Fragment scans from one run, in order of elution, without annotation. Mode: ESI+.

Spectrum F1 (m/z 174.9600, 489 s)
151.9407 [100]  133.9302 [27]  169.9511 [18]  92.9041 [17]  116.9718 [13]  174.9570 [4]
134.0714 [3]  148.0865 [3]  158.0719 [2]

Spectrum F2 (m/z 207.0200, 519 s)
115.9641 [100]  133.9746 [43]  184.0017 [16]  165.1137 [10]  156.9906 [8]  84.9598 [7]
165.9907 [7]  116.9724 [5]  148.0867 [5]  166.0978 [4]  124.0872 [3]  143.9970 [3]
207.0178 [2]  83.0608 [2]  190.0972 [1]  102.9703 [1]

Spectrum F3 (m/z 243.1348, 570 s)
202.1085 [100]  161.0821 [81]  220.1193 [66]  179.0928 [38]  243.1346 [28]  120.0558 [10]
107.9664 [6]  184.8892 [6]  68.0494 [5]  188.0494 [5]  125.9700 [4]  111.9812 [4]
58.0689 [4]

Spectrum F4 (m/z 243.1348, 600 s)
202.1086 [100]  161.0821 [94]  220.1193 [84]  179.0926 [45]  243.1344 [22]  120.0554 [13]
203.1139 [2]  112.9109 [2]  134.0709 [2]

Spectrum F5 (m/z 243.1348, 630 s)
161.0822 [100]  202.1086 [99]  220.1194 [76]  179.0926 [50]  120.0557 [15]  243.1348 [11]
162.0863 [4]  203.1119 [3]  221.1233 [3]  134.0714 [3]  228.9859 [2]  50.0700 [2]

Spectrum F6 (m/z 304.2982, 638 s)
304.2993 [100]  80.0497 [28]  143.0557 [5]  91.0540 [4]

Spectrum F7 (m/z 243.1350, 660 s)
202.1086 [100]  161.0822 [84]  220.1194 [75]  179.0928 [39]  243.1345 [12]  120.0553 [7]
203.1116 [6]  162.0862 [3]  221.1227 [3]  136.0871 [2]  85.9514 [2]  160.0745 [2]
213.0553 [2]  107.9665 [1]  212.8358 [1]  96.9478 [1]  151.9543 [1]  162.1015 [1]

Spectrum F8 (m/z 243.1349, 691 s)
202.1086 [100]  220.1193 [84]  161.0822 [83]  179.0926 [32]  243.1365 [14]  120.0555 [12]
203.1119 [3]  220.0976 [3]  107.9668 [3]  221.1235 [3]  134.0710 [2]  162.0863 [2]
223.9304 [2]  85.9879 [1]

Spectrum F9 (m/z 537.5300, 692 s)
282.2783 [100]  281.2952 [29]  299.3046 [20]  283.2818 [5]  537.5306 [4]  101.9288 [2]
69.9707 [2]

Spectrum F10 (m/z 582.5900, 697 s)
282.2778 [100]  281.2937 [35]  299.3048 [25]  537.5355 [18]  283.2809 [5]  513.9567 [4]
281.2664 [4]

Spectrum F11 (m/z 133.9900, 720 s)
90.0007 [100]  99.0059 [86]  91.0004 [33]  89.0019 [32]  119.9572 [30]  98.0072 [26]
100.0057 [25]  101.0111 [16]  90.0195 [14]  117.9594 [12]  121.9660 [12]  102.0099 [9]
121.9566 [9]  120.9572 [6]  118.9596 [6]  108.0113 [6]  120.9659 [6]  123.9643 [5]
71.0294 [5]  84.9597 [4]  110.0159 [4]  64.9276 [4]  51.9405 [3]  103.9557 [3]
80.9953 [2]  60.9581 [2]  107.0125 [2]  109.0110 [2]  122.9642 [2]  83.9298 [2]
92.9493 [2]  60.0448 [2]  113.0165 [2]  113.9636 [2]  92.9001 [2]  61.9282 [2]

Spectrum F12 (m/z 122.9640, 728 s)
79.0179 [100]  88.0231 [34]  56.9652 [29]  70.0128 [17]  61.0075 [2]

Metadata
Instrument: Q Exactive
Study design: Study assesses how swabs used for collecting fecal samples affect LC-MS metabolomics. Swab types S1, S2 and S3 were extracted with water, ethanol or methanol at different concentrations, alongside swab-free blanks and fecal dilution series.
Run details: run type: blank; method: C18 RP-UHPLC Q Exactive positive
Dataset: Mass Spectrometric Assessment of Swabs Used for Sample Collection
